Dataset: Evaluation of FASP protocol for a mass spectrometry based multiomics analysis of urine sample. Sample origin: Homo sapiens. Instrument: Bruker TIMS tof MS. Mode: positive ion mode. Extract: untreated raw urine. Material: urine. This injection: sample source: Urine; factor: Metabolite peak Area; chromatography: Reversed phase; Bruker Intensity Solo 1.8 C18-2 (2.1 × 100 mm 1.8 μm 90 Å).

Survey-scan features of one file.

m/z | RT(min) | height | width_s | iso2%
305.152 | 20.47 | 4.3e3 | 74 | -
705.559 | 20.51 | 4.3e3 | 114 | -
129.985 | 20.51 | 2.2e3 | 4 | -
725.536 | 20.51 | 1.9e3 | 31 | -
720.548 | 20.53 | 2.0e3 | 60 | -
717.567 | 20.65 | 3.2e3 | 64 | -
217.101 | 20.68 | 3.6e3 | 75 | -
441.290 | 20.75 | 7.1e3 | 25 | -
720.548 | 20.79 | 2.0e3 | 60 | -
466.385 | 20.81 | 4.3e3 | 98 | -
270.973 | 20.81 | 2.4e3 | 34 | -
321.310 | 20.81 | 2.0e3 | 10 | -
727.551 | 20.83 | 1.7e3 | 54 | -
442.294 | 20.85 | 1.9e3 | 28 | -
734.564 | 20.88 | 2.7e3 | 69 | -
403.239 | 20.94 | 4.9e3 | 73 | -
491.290 | 20.98 | 2.1e3 | 77 | -
265.958 | 21.05 | 3.9e3 | 23 | -
717.528 | 21.06 | 2.9e3 | 58 | -
781.175 | 21.07 | 7.3e3 | 10 | -
782.176 | 21.07 | 7.2e3 | 9 | 33
797.148 | 21.07 | 1.9e3 | 9 | 64
806.554 | 21.10 | 8.0e3 | 3 | -
850.540 | 21.10 | 7.7e3 | 2 | 16
294.934 | 21.10 | 7.1e3 | 2 | -
832.568 | 21.10 | 5.0e3 | 2 | -
835.653 | 21.10 | 4.9e3 | 3 | -
876.555 | 21.10 | 3.5e3 | 2 | -
756.541 | 21.10 | 2.7e3 | 2 | -
38.963 | 21.10 | 2.5e3 | 2 | -
918.527 | 21.10 | 2.4e3 | 2 | -
796.511 | 21.10 | 2.3e3 | 3 | -
798.526 | 21.10 | 2.2e3 | 2 | -
782.048 | 21.10 | 2.1e3 | 3 | -
794.554 | 21.10 | 2.0e3 | 3 | -
357.141 | 21.10 | 1.9e3 | 4 | -
916.512 | 21.10 | 1.9e3 | 2 | -
833.637 | 21.10 | 1.8e3 | 2 | -
415.146 | 21.11 | 4.5e3 | 2 | -
306.890 | 21.11 | 4.5e3 | 2 | -
220.931 | 21.11 | 4.1e3 | 2 | -
304.890 | 21.11 | 3.7e3 | 2 | -
413.130 | 21.11 | 3.4e3 | 2 | -
809.637 | 21.11 | 2.0e3 | 4 | -
385.173 | 21.11 | 1.9e3 | 3 | -
371.156 | 21.11 | 1.7e3 | 4 | -
398.755 | 21.12 | 7.3e3 | 2 | -
399.763 | 21.12 | 4.4e3 | 3 | -
787.655 | 21.12 | 3.1e3 | 5 | 17
406.741 | 21.12 | 2.6e3 | 10 | -
426.312 | 21.12 | 2.6e3 | 2 | -
57.934 | 21.12 | 2.2e3 | 5 | -
335.161 | 21.12 | 2.1e3 | 9 | -
412.771 | 21.12 | 2.1e3 | 3 | -
811.654 | 21.12 | 1.8e3 | 6 | -
784.570 | 21.13 | 7.9e3 | 5 | -
813.672 | 21.13 | 6.6e3 | 5 | 26
337.162 | 21.13 | 3.9e3 | 3 | -
506.352 | 21.13 | 3.1e3 | 3 | -
407.745 | 21.13 | 2.3e3 | 2 | -
785.641 | 21.13 | 2.0e3 | 5 | -
339.177 | 21.13 | 1.8e3 | 3 | -
217.101 | 21.19 | 2.0e3 | 3 | -
72.936 | 21.27 | 3.1e3 | 15 | -
441.314 | 21.30 | 2.9e3 | 138 | -
485.340 | 21.37 | 2.6e3 | 62 | -
210.964 | 21.39 | 1.9e3 | 16 | -
397.288 | 21.40 | 2.6e3 | 136 | -
261.127 | 21.42 | 2.3e3 | 28 | -
55.933 | 21.51 | 3.8e3 | 40 | -
61.039 | 21.56 | 4.0e3 | 30 | -
202.997 | 21.72 | 2.0e3 | 48 | -
158.971 | 21.77 | 2.8e3 | 58 | -
174.031 | 21.78 | 2.5e3 | 14 | -
56.941 | 21.78 | 1.9e3 | 14 | -
218.020 | 21.82 | 2.6e3 | 42 | -
220.036 | 21.87 | 3.1e3 | 58 | -
135.943 | 21.96 | 1.8e3 | 21 | -
239.145 | 22.20 | 2.3e3 | 63 | -
283.171 | 22.98 | 1.8e3 | 7 | -
45.033 | 24.85 | 4.2e3 | 2 | -
45.033 | 25.66 | 5.7e3 | 2 | -
57.069 | 25.66 | 2.2e3 | 3 | -
61.039 | 25.69 | 1.9e3 | 3 | -
